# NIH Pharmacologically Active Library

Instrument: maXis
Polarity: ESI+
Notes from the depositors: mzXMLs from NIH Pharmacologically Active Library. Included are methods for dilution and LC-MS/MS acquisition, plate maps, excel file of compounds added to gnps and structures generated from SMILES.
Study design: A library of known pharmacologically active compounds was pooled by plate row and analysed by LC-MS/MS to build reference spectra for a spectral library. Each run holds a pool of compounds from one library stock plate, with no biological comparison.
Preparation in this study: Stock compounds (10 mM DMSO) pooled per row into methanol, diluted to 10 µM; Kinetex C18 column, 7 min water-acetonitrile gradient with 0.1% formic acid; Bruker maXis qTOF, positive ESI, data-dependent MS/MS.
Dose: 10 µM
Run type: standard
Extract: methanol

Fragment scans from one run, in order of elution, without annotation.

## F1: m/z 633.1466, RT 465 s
peaks <- data.frame(mass = c(158.9649, 223.0596, 225.0309, 246.2285, 266.9958, 268.9858, 283.0552, 285.0159, 286.0077, 299.0723, 357.0733, 631.4111, 631.4263, 633.1500),
  RelativeIntensity = c(12, 11, 16, 11, 18, 19, 11, 15, 12, 13, 20, 18, 25, 100))

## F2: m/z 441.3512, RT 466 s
peaks <- data.frame(mass = c(78.0428, 120.0837, 133.0952, 145.0998, 161.0622, 162.1300, 191.9037, 201.1572, 218.1268, 236.1488, 273.1925, 354.2782, 439.4043, 441.3574),
  RelativeIntensity = c(25, 25, 30, 24, 32, 31, 31, 27, 43, 28, 32, 25, 26, 100))

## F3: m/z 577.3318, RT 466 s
peaks <- data.frame(mass = c(122.8764, 168.9369, 170.9421, 186.9485, 188.9401, 240.9569, 242.9546, 276.2739, 336.0200, 386.2707, 409.1420, 411.1450, 539.3130, 574.4144),
  RelativeIntensity = c(17, 28, 20, 24, 17, 100, 63, 17, 18, 20, 33, 26, 26, 18))

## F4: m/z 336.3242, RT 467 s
peaks <- data.frame(mass = c(97.0989, 100.0752, 109.0967, 121.1006, 131.0911, 161.1302, 164.0846, 188.9809, 211.1400, 231.0984, 257.2236, 274.1273, 280.1312, 312.2579),
  RelativeIntensity = c(100, 53, 48, 98, 46, 45, 45, 47, 60, 52, 48, 58, 55, 48))

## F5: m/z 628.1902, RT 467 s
peaks <- data.frame(mass = c(207.0304, 208.0386, 223.0668, 225.0419, 227.0378, 266.9995, 267.9993, 281.0525, 285.0121, 286.0028, 299.0593, 341.0148, 355.0680, 357.0591),
  RelativeIntensity = c(48, 36, 52, 100, 40, 42, 41, 81, 71, 55, 64, 54, 82, 61))

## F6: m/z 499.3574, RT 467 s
peaks <- data.frame(mass = c(97.1205, 113.0995, 119.0810, 145.0996, 160.1136, 164.1024, 165.0268, 184.0716, 187.1548, 441.2165, 497.2765, 497.3876, 497.5253, 499.3587),
  RelativeIntensity = c(8, 10, 10, 10, 9, 8, 9, 8, 10, 15, 15, 9, 8, 100))

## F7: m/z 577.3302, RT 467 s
peaks <- data.frame(mass = c(116.0163, 117.0243, 168.9398, 170.9305, 186.9425, 198.9400, 240.9562, 242.9566, 409.1464, 411.1499, 418.1911, 487.2171, 539.3079, 575.4544),
  RelativeIntensity = c(17, 13, 22, 13, 16, 13, 100, 28, 36, 13, 17, 15, 16, 12))

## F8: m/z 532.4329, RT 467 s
peaks <- data.frame(mass = c(115.0198, 143.0118, 145.0115, 201.8648, 211.1140, 216.9757, 318.7915, 363.1516, 397.2298, 426.7578, 459.2660, 473.2407, 495.3597, 530.4385),
  RelativeIntensity = c(38, 100, 30, 26, 46, 34, 25, 32, 25, 28, 30, 28, 33, 37))

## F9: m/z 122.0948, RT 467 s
peaks <- data.frame(mass = c(46.0309, 93.0507, 106.0633, 107.0523, 107.0710, 108.0700, 120.0792, 122.0972),
  RelativeIntensity = c(36, 44, 73, 25, 100, 26, 36, 96))

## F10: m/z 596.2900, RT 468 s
peaks <- data.frame(mass = c(100.0174, 137.9983, 140.0117, 307.1020, 309.1282, 331.0940, 332.2104, 382.7965, 441.1115, 497.2760, 498.2795, 530.6367, 593.3693, 596.2901),
  RelativeIntensity = c(4, 5, 5, 4, 4, 4, 4, 4, 4, 8, 9, 3, 4, 100))

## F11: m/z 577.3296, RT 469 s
peaks <- data.frame(mass = c(116.0153, 168.9344, 196.9443, 240.9563, 242.9580, 242.9879, 305.0788, 389.1359, 409.1420, 411.1362, 537.3070, 538.3116, 543.2674, 577.3351),
  RelativeIntensity = c(65, 21, 19, 55, 42, 19, 24, 23, 41, 17, 100, 39, 42, 25))

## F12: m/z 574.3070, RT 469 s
peaks <- data.frame(mass = c(116.0147, 147.1129, 186.9466, 235.0541, 240.9584, 242.9853, 259.1692, 365.2354, 403.2022, 409.1390, 445.1880, 537.3097, 543.2725, 572.4830),
  RelativeIntensity = c(100, 32, 22, 24, 44, 40, 48, 22, 22, 22, 32, 97, 49, 22))

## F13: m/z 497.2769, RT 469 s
peaks <- data.frame(mass = c(97.1048, 109.1092, 132.8242, 137.1299, 145.1068, 220.1124, 227.1936, 233.1150, 357.1834, 366.2724, 441.2140, 494.4507, 495.3557, 497.2726),
  RelativeIntensity = c(73, 71, 78, 81, 92, 68, 68, 78, 68, 71, 100, 95, 70, 98))

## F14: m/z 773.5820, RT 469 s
peaks <- data.frame(mass = c(185.8203, 203.1420, 219.1729, 249.1226, 306.1818, 391.1795, 396.3813, 510.3349, 537.3809, 551.2642, 579.4112, 596.8556, 771.4792, 773.5845),
  RelativeIntensity = c(9, 13, 100, 13, 11, 9, 10, 12, 9, 8, 9, 9, 14, 53))

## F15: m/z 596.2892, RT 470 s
peaks <- data.frame(mass = c(111.0534, 157.0982, 162.1298, 199.0468, 231.1651, 283.2347, 307.2591, 324.1947, 406.2619, 469.2931, 538.2845, 538.3951, 594.6938, 596.2908),
  RelativeIntensity = c(12, 11, 15, 11, 13, 14, 14, 11, 12, 13, 13, 23, 13, 100))

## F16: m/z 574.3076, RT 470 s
peaks <- data.frame(mass = c(116.0162, 133.0882, 168.9380, 186.9480, 240.9584, 259.1682, 305.0734, 347.1347, 366.1963, 403.2010, 445.1986, 487.2216, 537.3071, 571.4777),
  RelativeIntensity = c(32, 30, 58, 28, 85, 24, 24, 24, 24, 32, 28, 26, 100, 31))

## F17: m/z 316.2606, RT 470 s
peaks <- data.frame(mass = c(121.1000, 126.0121, 135.0760, 196.0773, 214.0334, 230.1508, 246.1801, 259.1810, 260.0595, 262.0541, 300.2323, 301.2345, 302.2469, 316.2602),
  RelativeIntensity = c(13, 21, 16, 14, 13, 21, 14, 12, 24, 15, 74, 18, 18, 100))

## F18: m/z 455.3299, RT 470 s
peaks <- data.frame(mass = c(165.9947, 171.1137, 186.0917, 190.0195, 192.0166, 205.1928, 230.1977, 243.2856, 359.0109, 392.0580, 435.3345, 438.4092, 453.3307, 455.3345),
  RelativeIntensity = c(17, 17, 21, 17, 17, 20, 18, 18, 26, 24, 17, 17, 17, 100))

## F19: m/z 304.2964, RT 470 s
peaks <- data.frame(mass = c(91.0513, 92.0531, 134.9384, 185.0803, 204.1335, 212.2348, 230.1511, 231.1046, 238.1164, 245.1021, 249.1761, 264.1489, 302.2451, 304.2996),
  RelativeIntensity = c(29, 27, 29, 22, 16, 100, 29, 15, 24, 27, 29, 19, 19, 30))

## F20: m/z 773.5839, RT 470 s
peaks <- data.frame(mass = c(108.0829, 121.1022, 179.9418, 188.9263, 201.1246, 219.1704, 232.8477, 285.0229, 327.1293, 355.0763, 512.3652, 537.3856, 538.3974, 773.5881),
  RelativeIntensity = c(25, 25, 23, 23, 21, 95, 25, 25, 22, 22, 21, 28, 31, 100))

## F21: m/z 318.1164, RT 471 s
peaks <- data.frame(mass = c(90.0381, 107.0488, 114.0080, 141.0194, 154.0162, 167.0351, 197.0810, 260.0574, 261.0595, 262.0520, 300.2321, 316.1209, 316.2569, 318.1166),
  RelativeIntensity = c(31, 66, 36, 42, 44, 40, 56, 93, 38, 100, 36, 52, 42, 31))

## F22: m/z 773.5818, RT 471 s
peaks <- data.frame(mass = c(94.0673, 137.9751, 164.1077, 203.1311, 219.1759, 249.1606, 293.1996, 507.3152, 511.3482, 537.3931, 770.4572, 770.8826, 772.0325, 773.5798),
  RelativeIntensity = c(18, 17, 18, 17, 64, 17, 15, 16, 19, 29, 16, 16, 18, 100))

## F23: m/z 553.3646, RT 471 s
peaks <- data.frame(mass = c(120.9490, 135.1189, 158.0953, 259.9765, 313.1968, 331.1474, 365.1652, 401.2550, 457.3831, 468.3583, 491.9608, 535.3198, 550.6014, 551.4410),
  RelativeIntensity = c(39, 50, 38, 46, 49, 49, 52, 56, 42, 50, 50, 54, 100, 50))

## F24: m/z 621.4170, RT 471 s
peaks <- data.frame(mass = c(157.8676, 170.9421, 172.0777, 188.0820, 240.9591, 244.9496, 324.6719, 325.0055, 410.1268, 411.1553, 578.2961, 619.4008, 619.4415, 621.4137),
  RelativeIntensity = c(20, 24, 21, 28, 20, 21, 19, 21, 22, 21, 21, 25, 21, 100))

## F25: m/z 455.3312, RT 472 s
peaks <- data.frame(mass = c(95.0971, 131.0024, 185.1428, 201.0909, 203.1453, 229.9189, 318.9838, 327.2772, 328.9826, 372.0604, 374.0311, 386.9869, 390.0470, 453.4244),
  RelativeIntensity = c(76, 100, 73, 87, 83, 71, 78, 75, 70, 79, 70, 75, 81, 81))

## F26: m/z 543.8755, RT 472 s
peaks <- data.frame(mass = c(64.9572, 95.0836, 143.0333, 166.9322, 173.1514, 176.1600, 179.1419, 218.9949, 222.9885, 234.9955, 270.9797, 439.1286, 540.4113, 541.4807),
  RelativeIntensity = c(65, 59, 67, 60, 79, 60, 81, 100, 63, 65, 62, 63, 77, 64))

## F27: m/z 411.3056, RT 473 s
peaks <- data.frame(mass = c(124.9570, 146.0990, 154.9974, 172.1178, 184.1097, 192.2265, 207.7872, 228.1791, 268.1628, 277.1017, 297.1596, 407.2017, 409.2527, 411.3029),
  RelativeIntensity = c(49, 50, 46, 40, 46, 50, 46, 46, 41, 47, 43, 47, 43, 100))

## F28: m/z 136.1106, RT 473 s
peaks <- data.frame(mass = c(91.0514, 93.0566, 105.0621, 106.0673, 107.0710, 120.0794, 121.0869, 134.0914),
  RelativeIntensity = c(47, 61, 38, 53, 41, 55, 100, 53))

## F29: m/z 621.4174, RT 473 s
peaks <- data.frame(mass = c(154.0473, 170.9379, 240.9585, 242.7895, 242.9578, 340.3608, 409.1512, 411.1491, 537.3936, 577.3317, 578.3337, 579.3306, 580.3401, 621.4138),
  RelativeIntensity = c(19, 24, 45, 22, 100, 22, 26, 43, 21, 63, 19, 53, 19, 100))

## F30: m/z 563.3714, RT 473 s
peaks <- data.frame(mass = c(95.0506, 97.1011, 115.0939, 164.0848, 205.0990, 215.1825, 218.9832, 243.1897, 292.1270, 310.3050, 479.3025, 521.3911, 560.5569, 561.3847),
  RelativeIntensity = c(31, 31, 33, 35, 30, 33, 37, 33, 38, 34, 34, 31, 39, 100))

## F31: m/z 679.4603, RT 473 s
peaks <- data.frame(mass = c(215.0891, 235.0735, 279.1631, 343.0545, 512.2647, 537.3926, 538.3832, 567.2924, 595.3452, 607.3865, 665.9351, 676.4833, 677.4724, 679.4548),
  RelativeIntensity = c(19, 18, 16, 16, 30, 24, 17, 17, 16, 27, 17, 18, 21, 100))

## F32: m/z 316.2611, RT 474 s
peaks <- data.frame(mass = c(135.0887, 163.1197, 169.0862, 174.0916, 217.0461, 230.1527, 249.8236, 258.1771, 284.1878, 286.2155, 300.2310, 301.2375, 302.2405, 316.2602),
  RelativeIntensity = c(6, 6, 9, 12, 5, 21, 5, 7, 8, 20, 100, 45, 10, 95))

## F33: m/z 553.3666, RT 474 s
peaks <- data.frame(mass = c(99.0365, 124.1105, 169.0008, 186.0781, 218.1859, 393.3713, 405.2193, 417.3163, 427.3294, 505.0386, 550.6196, 551.3015, 551.4084, 551.6210),
  RelativeIntensity = c(57, 68, 52, 55, 55, 56, 51, 62, 50, 58, 84, 59, 100, 78))

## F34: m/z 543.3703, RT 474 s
peaks <- data.frame(mass = c(134.9384, 164.9245, 180.9441, 194.9262, 202.9655, 235.0121, 253.9746, 329.1020, 331.1050, 333.1034, 340.9485, 498.2180, 540.4015, 541.3954),
  RelativeIntensity = c(49, 30, 40, 39, 46, 31, 37, 55, 60, 44, 36, 34, 100, 62))

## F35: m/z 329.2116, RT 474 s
peaks <- data.frame(mass = c(95.0610, 134.9410, 148.9320, 161.1353, 162.9363, 164.9320, 180.9455, 198.9681, 202.0882, 223.0069, 224.9580, 240.2721, 272.1174, 273.0376),
  RelativeIntensity = c(53, 100, 46, 56, 81, 88, 88, 53, 56, 47, 79, 69, 47, 47))

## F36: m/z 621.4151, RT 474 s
peaks <- data.frame(mass = c(186.9465, 222.9476, 224.9454, 240.9585, 241.9651, 242.9563, 243.9601, 409.1463, 411.1404, 577.3304, 578.3389, 579.3450, 581.3483, 621.4157),
  RelativeIntensity = c(15, 18, 18, 100, 21, 42, 16, 20, 17, 21, 51, 33, 15, 74))

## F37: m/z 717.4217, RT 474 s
peaks <- data.frame(mass = c(117.0899, 156.0197, 201.0173, 246.8689, 249.1917, 260.1238, 393.0200, 442.2127, 497.2698, 498.2708, 537.3842, 538.4160, 618.6906, 702.4531),
  RelativeIntensity = c(24, 30, 29, 42, 25, 25, 25, 30, 100, 63, 31, 28, 28, 29))

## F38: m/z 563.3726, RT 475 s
peaks <- data.frame(mass = c(111.1205, 179.0990, 223.1615, 239.0786, 250.2076, 391.2031, 411.2436, 521.3982, 535.8442, 548.5103, 561.3170, 561.3881, 561.4860, 563.3720),
  RelativeIntensity = c(18, 16, 22, 16, 18, 19, 16, 16, 17, 18, 20, 16, 16, 100))

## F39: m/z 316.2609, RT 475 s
peaks <- data.frame(mass = c(108.0824, 119.0888, 154.0197, 160.9811, 184.1093, 201.1187, 217.1456, 227.8179, 230.1593, 245.1767, 286.2165, 300.2308, 301.2382, 316.2609),
  RelativeIntensity = c(8, 8, 9, 9, 9, 8, 11, 11, 16, 9, 9, 67, 36, 100))

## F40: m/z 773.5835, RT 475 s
peaks <- data.frame(mass = c(158.8692, 163.1081, 210.9866, 219.1720, 220.1726, 249.1232, 497.3683, 509.3417, 511.3561, 538.3763, 771.4504, 771.5087, 771.5801, 773.5825),
  RelativeIntensity = c(12, 21, 12, 86, 38, 14, 12, 12, 11, 13, 12, 14, 12, 100))

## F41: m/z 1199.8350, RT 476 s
peaks <- data.frame(mass = c(219.1723, 232.0827, 472.2422, 519.9208, 537.3008, 537.3909, 538.3954, 539.3947, 545.8932, 565.2402, 675.6146, 685.4351, 686.4333, 1196.6581),
  RelativeIntensity = c(5, 3, 3, 3, 3, 100, 34, 10, 3, 3, 3, 30, 16, 4))

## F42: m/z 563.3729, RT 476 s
peaks <- data.frame(mass = c(109.0953, 121.0999, 199.1056, 225.0594, 233.1330, 239.0846, 320.1431, 333.1722, 382.2551, 490.8568, 538.3578, 548.9529, 561.3843, 563.3697),
  RelativeIntensity = c(15, 19, 15, 17, 15, 19, 20, 16, 17, 15, 19, 18, 24, 100))

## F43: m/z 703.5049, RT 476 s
peaks <- data.frame(mass = c(76.0857, 117.0859, 169.0577, 389.1898, 394.3625, 450.2757, 526.4813, 537.3978, 538.4103, 562.3761, 620.4044, 665.3995, 701.4347, 703.5059),
  RelativeIntensity = c(24, 23, 25, 27, 23, 22, 25, 28, 25, 21, 32, 30, 57, 100))

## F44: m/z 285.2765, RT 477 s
peaks <- data.frame(mass = c(111.0827, 122.0172, 133.0811, 151.0918, 183.1006, 185.1195, 186.1187, 199.1224, 212.1380, 221.1056, 239.1646, 252.2044, 269.2160, 272.1895),
  RelativeIntensity = c(58, 52, 47, 52, 49, 100, 60, 56, 55, 46, 82, 46, 54, 44))

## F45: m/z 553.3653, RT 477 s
peaks <- data.frame(mass = c(109.1049, 145.1283, 173.1321, 179.1176, 212.1243, 234.1055, 296.3276, 312.3034, 331.1372, 550.6224, 551.3425, 551.4260, 551.6332, 551.6860),
  RelativeIntensity = c(57, 70, 65, 74, 52, 65, 55, 55, 56, 100, 86, 86, 94, 55))

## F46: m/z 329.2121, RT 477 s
peaks <- data.frame(mass = c(109.0114, 116.9309, 130.9361, 154.9623, 155.0175, 155.0367, 156.1763, 162.9355, 164.9397, 169.0256, 174.9281, 218.9768, 246.1812, 312.2374),
  RelativeIntensity = c(50, 46, 49, 42, 38, 43, 45, 100, 38, 38, 42, 55, 63, 51))

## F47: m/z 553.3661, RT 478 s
peaks <- data.frame(mass = c(171.1189, 191.1789, 201.1357, 340.1842, 351.1524, 437.2778, 439.4030, 536.4752, 536.8441, 550.6259, 551.3275, 551.4112, 551.4473, 551.6198),
  RelativeIntensity = c(38, 35, 33, 33, 37, 33, 32, 35, 38, 94, 100, 44, 36, 72))

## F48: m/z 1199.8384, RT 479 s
peaks <- data.frame(mass = c(537.3914, 538.3928, 539.3918, 540.3939, 685.4273, 686.4318, 691.4072, 732.4021, 921.5869),
  RelativeIntensity = c(100, 23, 9, 3, 10, 6, 2, 2, 2))

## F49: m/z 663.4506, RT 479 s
peaks <- data.frame(mass = c(345.1555, 383.1396, 384.1512, 401.2189, 439.2007, 495.2616, 496.2596, 551.3293, 552.3298, 607.3967, 608.3910, 661.4857, 661.5595, 663.4414),
  RelativeIntensity = c(37, 76, 33, 31, 59, 74, 52, 100, 38, 51, 44, 37, 25, 51))

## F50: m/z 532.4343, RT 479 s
peaks <- data.frame(mass = c(105.0010, 105.9994, 109.0979, 115.0187, 143.0146, 161.0275, 162.0334, 253.2486, 298.2064, 324.8220, 346.2168, 369.2104, 417.2070, 530.4521),
  RelativeIntensity = c(25, 14, 8, 69, 100, 10, 8, 10, 7, 7, 8, 9, 10, 10))

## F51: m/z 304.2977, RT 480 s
peaks <- data.frame(mass = c(131.0751, 148.1072, 208.9792, 212.0983, 212.2347, 213.2394, 217.1193, 220.7979, 226.7797, 247.1441, 264.0387, 271.1758, 274.2524, 287.1504),
  RelativeIntensity = c(25, 27, 26, 26, 100, 30, 24, 26, 26, 30, 30, 27, 27, 27))

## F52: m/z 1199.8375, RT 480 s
peaks <- data.frame(mass = c(194.0268, 259.1840, 346.9690, 359.3532, 434.4895, 537.3912, 538.3954, 539.3994, 540.3885, 684.4437, 685.4330, 686.4427, 687.4393, 689.4623),
  RelativeIntensity = c(2, 3, 2, 2, 2, 100, 25, 8, 3, 3, 17, 7, 4, 2))

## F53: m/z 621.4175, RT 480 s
peaks <- data.frame(mass = c(168.9376, 188.9487, 222.9474, 224.9472, 240.9582, 241.9613, 242.9549, 409.1500, 410.1469, 411.1506, 537.3905, 578.3356, 579.3315, 621.4182),
  RelativeIntensity = c(19, 18, 15, 22, 67, 15, 100, 20, 16, 39, 16, 23, 42, 78))

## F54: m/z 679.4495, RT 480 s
peaks <- data.frame(mass = c(97.0989, 137.0972, 179.0776, 327.0715, 427.2141, 495.2647, 511.2481, 537.3898, 538.4018, 566.3055, 567.3232, 623.3756, 677.4634, 679.4501),
  RelativeIntensity = c(17, 15, 17, 15, 15, 21, 16, 18, 16, 15, 24, 16, 23, 100))

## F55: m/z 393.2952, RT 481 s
peaks <- data.frame(mass = c(45.9378, 82.8880, 121.0737, 138.1176, 149.0212, 149.8565, 150.0286, 157.0857, 165.1470, 185.1197, 271.2383, 275.1797, 312.3177, 393.2905),
  RelativeIntensity = c(12, 15, 15, 15, 100, 13, 22, 13, 14, 12, 13, 13, 16, 17))

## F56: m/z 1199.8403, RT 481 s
peaks <- data.frame(mass = c(218.8533, 279.1195, 333.1762, 376.9659, 537.1491, 537.3928, 538.3975, 539.3987, 540.4001, 625.3875, 685.4371, 686.4345, 687.3687, 687.4362),
  RelativeIntensity = c(2, 2, 2, 2, 2, 100, 31, 12, 3, 2, 15, 14, 2, 4))

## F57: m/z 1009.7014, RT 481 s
peaks <- data.frame(mass = c(495.2987, 496.3035, 497.3010, 537.3926, 538.3965, 539.3967, 540.3873),
  RelativeIntensity = c(30, 7, 2, 100, 27, 8, 2))

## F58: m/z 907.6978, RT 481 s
peaks <- data.frame(mass = c(393.2947, 394.2973, 537.3930, 538.3969, 539.3934, 540.3930),
  RelativeIntensity = c(13, 4, 100, 36, 12, 3))

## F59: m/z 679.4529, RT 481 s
peaks <- data.frame(mass = c(132.0958, 147.1230, 181.0489, 214.1295, 311.2914, 333.1144, 455.1886, 456.1995, 495.2693, 567.3102, 607.4132, 676.8938, 677.4778, 679.4587),
  RelativeIntensity = c(20, 21, 51, 21, 21, 25, 34, 26, 29, 24, 21, 21, 37, 100))

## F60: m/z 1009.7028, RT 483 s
peaks <- data.frame(mass = c(495.2982, 496.3021, 497.3057, 537.3939, 538.3940, 539.3970),
  RelativeIntensity = c(33, 12, 2, 100, 30, 8))
